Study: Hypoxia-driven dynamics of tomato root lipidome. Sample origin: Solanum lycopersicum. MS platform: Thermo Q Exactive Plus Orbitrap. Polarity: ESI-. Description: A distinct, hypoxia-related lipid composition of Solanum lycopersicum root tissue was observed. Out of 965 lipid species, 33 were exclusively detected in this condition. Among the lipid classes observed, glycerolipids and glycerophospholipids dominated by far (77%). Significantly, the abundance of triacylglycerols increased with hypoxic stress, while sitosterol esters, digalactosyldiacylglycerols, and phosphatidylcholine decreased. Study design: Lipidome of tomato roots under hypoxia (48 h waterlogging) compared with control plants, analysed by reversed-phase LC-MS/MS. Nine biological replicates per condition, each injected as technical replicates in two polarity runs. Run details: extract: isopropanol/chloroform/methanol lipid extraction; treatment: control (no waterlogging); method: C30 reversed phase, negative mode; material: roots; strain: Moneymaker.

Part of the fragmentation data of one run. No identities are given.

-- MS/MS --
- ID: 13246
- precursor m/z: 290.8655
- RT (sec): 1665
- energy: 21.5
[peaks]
112.9842:46
164.8877:86
258.8755:999
290.8665:42

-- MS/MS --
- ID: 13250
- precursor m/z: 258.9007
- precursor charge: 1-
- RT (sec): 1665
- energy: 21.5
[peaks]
99.9242:53
164.8878:187
200.8582:999

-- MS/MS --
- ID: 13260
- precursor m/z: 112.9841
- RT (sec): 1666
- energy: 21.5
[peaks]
68.9942:999
112.9842:102

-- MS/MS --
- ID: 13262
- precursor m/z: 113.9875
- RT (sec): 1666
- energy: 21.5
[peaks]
57.0330:29
59.0485:45
68.9942:999
69.9975:859
97.9296:27
113.9874:188

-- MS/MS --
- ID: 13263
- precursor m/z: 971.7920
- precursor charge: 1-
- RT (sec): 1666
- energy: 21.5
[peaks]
119.0401:552
225.9801:540
244.7236:525
315.9935:541
367.3594:999
557.0037:567
707.3041:579
810.2115:752

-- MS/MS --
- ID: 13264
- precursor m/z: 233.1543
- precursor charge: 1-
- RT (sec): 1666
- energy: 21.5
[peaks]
66.8809:16
71.0519:88
78.1034:15
83.0487:27
102.8778:16
112.9842:41
138.9987:93
188.9409:47
200.9393:38
201.9396:44
233.1541:999

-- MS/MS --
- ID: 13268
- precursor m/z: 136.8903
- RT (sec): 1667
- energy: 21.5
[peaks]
93.0331:141
93.0443:62
136.8904:999

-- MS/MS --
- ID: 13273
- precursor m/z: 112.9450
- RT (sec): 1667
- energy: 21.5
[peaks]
68.9942:999

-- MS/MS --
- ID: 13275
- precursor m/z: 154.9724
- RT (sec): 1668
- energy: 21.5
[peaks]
58.9899:113
60.9856:257
68.9942:187
112.9841:999

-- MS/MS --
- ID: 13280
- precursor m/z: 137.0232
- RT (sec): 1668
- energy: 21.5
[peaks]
93.0329:999
93.0440:458
102.9495:170
137.0229:850

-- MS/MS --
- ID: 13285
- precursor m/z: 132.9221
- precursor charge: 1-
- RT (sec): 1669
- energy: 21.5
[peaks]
100.9319:71
115.9193:999
116.9191:45
132.9221:187

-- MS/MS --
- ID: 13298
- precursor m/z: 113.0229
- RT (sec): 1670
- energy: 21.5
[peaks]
68.9942:999

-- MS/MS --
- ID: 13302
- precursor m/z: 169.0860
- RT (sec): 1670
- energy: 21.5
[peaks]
52.0524:46
62.8963:44
62.9572:45
71.0486:84
124.0935:46
125.0590:72
125.0958:999
169.0860:356

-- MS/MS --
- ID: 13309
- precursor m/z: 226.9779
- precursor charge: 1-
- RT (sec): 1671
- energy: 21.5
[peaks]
68.9941:73
112.9841:999

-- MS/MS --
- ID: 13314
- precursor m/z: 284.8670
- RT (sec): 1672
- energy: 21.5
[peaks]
106.9968:24
112.9841:217
158.8894:111
252.8768:999
252.8999:20

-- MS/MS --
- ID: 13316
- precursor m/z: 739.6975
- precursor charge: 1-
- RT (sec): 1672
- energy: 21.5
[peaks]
65.9473:8
327.3907:7
408.1536:7
498.5072:7
509.0051:8
554.7162:8
695.7076:39
739.6971:999

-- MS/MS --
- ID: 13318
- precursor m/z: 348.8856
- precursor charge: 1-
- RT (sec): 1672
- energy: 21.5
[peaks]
61.6893:31
70.5685:213
148.2459:39
212.9102:999
240.5727:36
254.8983:43
270.1778:39

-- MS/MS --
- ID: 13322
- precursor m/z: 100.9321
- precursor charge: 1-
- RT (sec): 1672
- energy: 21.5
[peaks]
50.0705:13
100.9321:999

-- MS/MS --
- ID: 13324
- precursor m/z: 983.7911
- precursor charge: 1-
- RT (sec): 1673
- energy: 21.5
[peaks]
240.0181:941
501.7021:985
577.9854:876
958.3655:999

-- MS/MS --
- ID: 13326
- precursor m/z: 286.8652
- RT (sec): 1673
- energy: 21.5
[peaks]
51.9835:38
80.9134:44
112.9096:43
112.9840:190
123.9653:43
160.8876:79
254.8748:999

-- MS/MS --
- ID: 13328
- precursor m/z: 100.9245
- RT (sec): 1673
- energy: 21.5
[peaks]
62.0678:38
100.9245:999

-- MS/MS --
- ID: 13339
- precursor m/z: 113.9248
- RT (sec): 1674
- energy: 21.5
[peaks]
57.0330:36
59.0487:45
68.9942:999
69.9975:841
97.9296:34
113.9248:357

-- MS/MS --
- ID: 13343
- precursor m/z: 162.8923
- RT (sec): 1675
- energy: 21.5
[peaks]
71.0137:70
71.0180:74
90.8757:24
101.9227:52
118.9914:71
120.0446:25
162.8924:999

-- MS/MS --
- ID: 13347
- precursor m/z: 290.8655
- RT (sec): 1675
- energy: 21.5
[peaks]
112.9843:42
164.8879:125
258.8754:999
290.8650:44

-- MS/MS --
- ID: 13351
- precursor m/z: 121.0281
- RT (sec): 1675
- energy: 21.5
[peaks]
64.4669:30
70.7860:214
74.3747:31
79.2131:30
87.1566:40
111.9062:32
121.0282:999

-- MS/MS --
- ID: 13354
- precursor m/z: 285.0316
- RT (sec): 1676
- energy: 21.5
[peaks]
64.9041:24
112.9841:274
158.8895:96
210.8092:25
252.8769:999

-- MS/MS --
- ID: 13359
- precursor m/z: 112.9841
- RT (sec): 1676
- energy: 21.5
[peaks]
68.9942:999
112.9842:105

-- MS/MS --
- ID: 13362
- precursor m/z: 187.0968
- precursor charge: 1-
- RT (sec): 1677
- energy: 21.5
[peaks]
101.0604:35
115.9192:61
125.0959:425
129.9544:32
134.1757:32
142.8972:169
143.8974:179
158.8918:229
159.8928:384
187.0968:999

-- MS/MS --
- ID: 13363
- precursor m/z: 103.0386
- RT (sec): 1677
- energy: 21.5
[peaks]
57.0330:999
59.0488:155
61.9869:130
103.0388:195

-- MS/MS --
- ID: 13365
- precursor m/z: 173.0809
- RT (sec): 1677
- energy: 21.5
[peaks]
59.0123:140
77.9027:63
111.0802:622
112.9842:120
123.0551:65
124.0964:61
128.8798:75
129.8778:206
173.0808:999

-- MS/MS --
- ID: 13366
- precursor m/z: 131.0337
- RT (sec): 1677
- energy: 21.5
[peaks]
69.9561:999
85.0641:149
87.0434:405
99.9242:376
99.9455:97
113.9249:554
118.1188:97
131.0330:183

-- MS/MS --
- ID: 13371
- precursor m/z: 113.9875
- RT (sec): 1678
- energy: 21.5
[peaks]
59.0487:36
68.9942:999
69.9975:858
97.9298:52
113.9876:206

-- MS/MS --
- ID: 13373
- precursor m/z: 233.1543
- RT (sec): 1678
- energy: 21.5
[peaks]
59.8870:17
71.0520:97
83.0485:24
112.9842:38
138.9986:93
157.8593:19
188.9432:34
194.1987:18
200.9391:55
201.9400:52
233.1542:999

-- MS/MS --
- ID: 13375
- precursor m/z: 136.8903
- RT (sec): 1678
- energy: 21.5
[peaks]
93.0329:95
93.0443:73
136.8904:999

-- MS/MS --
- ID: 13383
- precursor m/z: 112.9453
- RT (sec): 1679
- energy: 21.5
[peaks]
68.9942:999

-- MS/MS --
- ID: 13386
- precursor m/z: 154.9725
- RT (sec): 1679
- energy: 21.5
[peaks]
58.9899:115
60.9856:295
68.9942:151
112.9841:999
154.9724:23

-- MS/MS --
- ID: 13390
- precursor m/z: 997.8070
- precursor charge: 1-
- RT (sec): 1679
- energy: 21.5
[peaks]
108.0851:741
200.7921:730
235.7862:858
350.8333:999
654.7974:871

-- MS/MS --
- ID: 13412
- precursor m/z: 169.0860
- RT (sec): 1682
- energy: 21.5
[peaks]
70.8903:49
70.8922:74
70.8963:217
71.0486:93
117.0101:61
125.0589:68
125.0957:999
134.8634:62
145.1822:52
160.1825:55
169.0861:302

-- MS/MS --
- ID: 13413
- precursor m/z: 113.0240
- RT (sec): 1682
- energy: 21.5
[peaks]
68.9942:999

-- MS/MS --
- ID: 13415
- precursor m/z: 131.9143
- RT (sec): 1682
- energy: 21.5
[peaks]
69.4133:34
71.1617:138
71.1658:106
88.1451:45
97.2611:38
99.9241:150
100.9322:46
111.8247:42
115.9193:999

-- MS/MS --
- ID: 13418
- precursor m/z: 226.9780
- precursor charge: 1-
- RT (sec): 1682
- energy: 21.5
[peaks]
68.9942:79
112.9841:999

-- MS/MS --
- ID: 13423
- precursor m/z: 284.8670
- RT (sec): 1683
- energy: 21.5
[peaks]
112.9840:232
151.9229:23
158.8893:79
252.8767:999
284.8672:42

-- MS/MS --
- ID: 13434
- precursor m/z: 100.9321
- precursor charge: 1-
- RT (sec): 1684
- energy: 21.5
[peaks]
99.9243:300
100.9022:17
100.9245:470
100.9321:999
100.9445:432

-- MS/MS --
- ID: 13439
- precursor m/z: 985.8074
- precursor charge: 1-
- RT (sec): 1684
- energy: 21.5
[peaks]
74.9133:823
188.1850:750
205.2224:910
346.4066:829
470.4095:812
587.3832:999
764.4684:835
924.1373:951
967.3157:942

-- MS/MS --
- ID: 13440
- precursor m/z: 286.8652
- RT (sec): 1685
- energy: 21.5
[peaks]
112.9844:181
122.8540:42
160.8883:119
185.0350:38
254.8753:999
283.7509:43

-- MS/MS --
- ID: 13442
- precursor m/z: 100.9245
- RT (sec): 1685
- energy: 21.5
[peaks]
56.0596:36
57.0330:30
70.0785:167
70.0828:143
100.9244:999

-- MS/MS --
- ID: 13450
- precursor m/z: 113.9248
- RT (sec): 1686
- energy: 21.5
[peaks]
57.0331:40
59.0487:37
68.9942:999
69.9975:941
97.9301:37
113.9248:311

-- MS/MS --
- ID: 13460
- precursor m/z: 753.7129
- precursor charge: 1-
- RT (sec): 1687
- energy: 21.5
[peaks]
99.0634:9
147.8649:8
289.0748:9
419.4174:9
621.9488:8
673.2113:8
709.7341:40
753.7127:999

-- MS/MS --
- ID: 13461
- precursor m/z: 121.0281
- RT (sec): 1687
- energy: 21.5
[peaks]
58.3529:27
62.9946:30
70.3166:134
70.3210:140
79.5805:29
83.5054:29
87.6593:30
97.2655:38
99.5327:28
121.0281:999

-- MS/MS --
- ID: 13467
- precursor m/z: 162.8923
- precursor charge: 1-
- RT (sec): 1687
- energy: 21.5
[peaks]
101.9228:62
118.9916:100
119.0492:76
130.0218:30
162.8925:999

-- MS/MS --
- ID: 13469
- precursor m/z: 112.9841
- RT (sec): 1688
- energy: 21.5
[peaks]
68.9942:999
112.9841:100

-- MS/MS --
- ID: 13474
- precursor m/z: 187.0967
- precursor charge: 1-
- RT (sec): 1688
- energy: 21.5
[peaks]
52.9983:32
70.0785:171
70.0829:172
99.9245:33
100.9319:46
115.9193:37
125.0959:468
142.8969:155
143.1061:34
143.8977:173
144.9219:46
158.8922:289
159.8925:352
187.0967:999

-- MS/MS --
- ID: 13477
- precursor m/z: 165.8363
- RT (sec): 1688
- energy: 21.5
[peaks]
69.9574:560
122.0314:49
165.8360:999

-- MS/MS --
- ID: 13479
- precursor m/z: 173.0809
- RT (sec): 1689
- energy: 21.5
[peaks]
70.0590:634
111.0802:503
112.9842:98
129.0546:76
129.0909:64
129.8780:179
173.0808:999

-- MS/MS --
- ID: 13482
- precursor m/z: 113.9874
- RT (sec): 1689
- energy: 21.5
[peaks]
57.0330:42
59.0486:56
68.9942:999
69.9975:864
97.9296:49
113.9874:172

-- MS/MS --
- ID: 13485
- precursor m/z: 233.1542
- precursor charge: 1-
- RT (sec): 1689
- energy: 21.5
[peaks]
60.0522:16
71.0502:47
71.0544:41
78.0764:21
83.0486:25
87.9541:16
112.9841:62
138.9986:167
188.9413:34
200.9010:18
200.9396:49
201.9398:49
233.1541:999

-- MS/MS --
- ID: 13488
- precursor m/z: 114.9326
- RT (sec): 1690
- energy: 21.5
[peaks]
68.9941:535
97.9298:84
99.9243:343
114.9326:999

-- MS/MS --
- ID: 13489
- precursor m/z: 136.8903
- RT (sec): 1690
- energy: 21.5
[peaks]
62.9157:20
93.0330:93
93.0444:59
136.8904:999

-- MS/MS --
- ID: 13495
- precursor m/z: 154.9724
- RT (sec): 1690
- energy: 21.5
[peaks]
58.9899:124
60.9856:277
68.9942:158
101.0367:22
112.9841:999
154.9729:21

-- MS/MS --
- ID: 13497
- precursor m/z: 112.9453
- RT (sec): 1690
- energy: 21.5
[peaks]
68.9942:999

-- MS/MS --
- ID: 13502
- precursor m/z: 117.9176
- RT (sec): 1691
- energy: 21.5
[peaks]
61.0791:23
99.9243:999
100.9243:125
101.9231:42
117.9177:241

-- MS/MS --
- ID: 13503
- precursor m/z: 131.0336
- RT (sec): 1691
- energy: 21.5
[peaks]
87.0435:661
99.9242:633
113.9248:999
131.0334:549

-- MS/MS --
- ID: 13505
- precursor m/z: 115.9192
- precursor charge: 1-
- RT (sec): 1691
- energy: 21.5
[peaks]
99.9242:131
115.9193:999

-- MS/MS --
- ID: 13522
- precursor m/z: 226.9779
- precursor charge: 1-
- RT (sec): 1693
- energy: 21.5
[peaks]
68.9942:70
112.9841:999

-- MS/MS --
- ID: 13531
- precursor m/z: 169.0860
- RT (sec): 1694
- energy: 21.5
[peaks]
71.0486:85
125.0957:999
134.8640:141
169.0861:419

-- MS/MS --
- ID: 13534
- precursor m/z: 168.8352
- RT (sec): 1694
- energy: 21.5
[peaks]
57.9600:37
70.8944:201
70.8984:69
71.0486:49
90.9184:31
125.0957:673
168.8351:999

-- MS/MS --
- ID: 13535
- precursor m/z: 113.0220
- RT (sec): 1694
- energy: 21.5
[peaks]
68.9942:999

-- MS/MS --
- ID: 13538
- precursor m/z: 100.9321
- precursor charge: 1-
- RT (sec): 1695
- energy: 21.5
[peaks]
68.9346:16
100.9320:999

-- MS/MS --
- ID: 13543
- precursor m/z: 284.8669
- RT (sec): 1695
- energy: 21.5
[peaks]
112.9842:239
158.8894:79
252.8768:999
284.8673:57

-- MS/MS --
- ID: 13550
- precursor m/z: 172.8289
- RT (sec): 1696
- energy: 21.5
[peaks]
59.0123:63
71.0525:90
71.0567:71
76.9573:46
78.9530:43
111.0801:280
112.9840:94
129.0910:47
129.8774:74
145.0863:48
172.8296:999

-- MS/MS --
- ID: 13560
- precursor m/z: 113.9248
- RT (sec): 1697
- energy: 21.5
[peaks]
57.0330:39
59.0486:33
68.9942:999
69.9975:847
97.9295:37
113.9248:337

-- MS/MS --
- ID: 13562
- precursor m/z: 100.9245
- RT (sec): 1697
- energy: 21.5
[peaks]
99.9242:332
100.9245:534
100.9321:999
100.9445:451

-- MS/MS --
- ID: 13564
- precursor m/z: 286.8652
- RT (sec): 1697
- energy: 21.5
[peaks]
53.8959:30
63.9600:29
112.9843:154
160.8876:99
254.8751:999

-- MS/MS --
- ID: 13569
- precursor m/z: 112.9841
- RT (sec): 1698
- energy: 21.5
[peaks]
68.9942:999
112.9842:105

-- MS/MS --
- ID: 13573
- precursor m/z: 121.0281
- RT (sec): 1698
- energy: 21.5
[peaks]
54.8834:31
70.5659:247
107.6915:34
112.8008:31
121.0281:999

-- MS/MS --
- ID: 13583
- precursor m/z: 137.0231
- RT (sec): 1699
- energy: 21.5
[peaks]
93.0330:999
93.0441:782
118.0536:209
133.8915:157
137.0230:805

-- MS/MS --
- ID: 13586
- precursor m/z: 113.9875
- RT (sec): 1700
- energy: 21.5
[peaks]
57.0331:39
59.0485:39
68.9942:999
69.9976:789
97.9298:35
113.9874:196

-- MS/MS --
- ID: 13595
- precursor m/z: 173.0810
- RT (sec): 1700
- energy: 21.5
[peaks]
111.0801:626
112.9842:88
127.0217:61
129.8781:156
173.0809:999

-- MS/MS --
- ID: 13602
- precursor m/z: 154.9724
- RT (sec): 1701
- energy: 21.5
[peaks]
58.9899:118
60.9856:246
68.9941:159
70.8957:53
70.8997:22
112.9841:999
154.9722:31

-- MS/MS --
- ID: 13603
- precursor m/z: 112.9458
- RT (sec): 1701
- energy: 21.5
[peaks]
59.0487:21
68.9942:999

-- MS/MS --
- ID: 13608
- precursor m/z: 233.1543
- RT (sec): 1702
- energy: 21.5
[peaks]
83.0487:27
102.0291:13
112.9839:76
138.9987:170
179.9396:17
188.9410:28
200.9394:34
201.9397:34
233.1542:999

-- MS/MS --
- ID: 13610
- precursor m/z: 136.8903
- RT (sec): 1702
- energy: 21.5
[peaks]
93.0329:150
93.0441:87
136.8905:999

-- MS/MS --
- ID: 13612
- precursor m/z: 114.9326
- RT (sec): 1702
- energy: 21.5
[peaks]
68.9942:667
72.9485:34
91.9585:39
97.9298:50
99.9244:345
114.9326:999

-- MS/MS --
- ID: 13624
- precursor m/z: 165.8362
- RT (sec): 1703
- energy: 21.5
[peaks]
97.8680:34
122.0710:42
165.8362:999

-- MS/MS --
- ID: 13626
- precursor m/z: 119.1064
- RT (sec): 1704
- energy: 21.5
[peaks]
53.0056:260
100.9241:999
101.9223:645

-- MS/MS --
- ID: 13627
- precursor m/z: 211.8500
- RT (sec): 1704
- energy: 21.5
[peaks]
64.9560:29
112.9839:36
118.9228:415
179.8581:999
180.8581:419
211.8480:164

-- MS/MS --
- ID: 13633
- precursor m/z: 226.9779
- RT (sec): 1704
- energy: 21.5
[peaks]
68.9942:73
112.9841:999

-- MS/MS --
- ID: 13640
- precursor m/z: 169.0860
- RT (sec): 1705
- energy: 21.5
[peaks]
71.0169:280
71.0487:105
84.9130:50
125.0587:61
125.0957:999
134.8642:91
169.0859:333

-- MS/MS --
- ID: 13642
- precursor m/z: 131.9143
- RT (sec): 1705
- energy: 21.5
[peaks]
63.9770:32
76.9954:28
99.9240:120
100.9320:83
115.9193:999

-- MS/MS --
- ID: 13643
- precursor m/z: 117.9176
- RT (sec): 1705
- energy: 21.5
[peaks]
99.9242:999
100.9246:156
117.9178:269

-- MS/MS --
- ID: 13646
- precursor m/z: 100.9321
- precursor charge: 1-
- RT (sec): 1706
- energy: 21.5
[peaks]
68.9954:20
75.9125:14
98.9530:16
100.9320:999
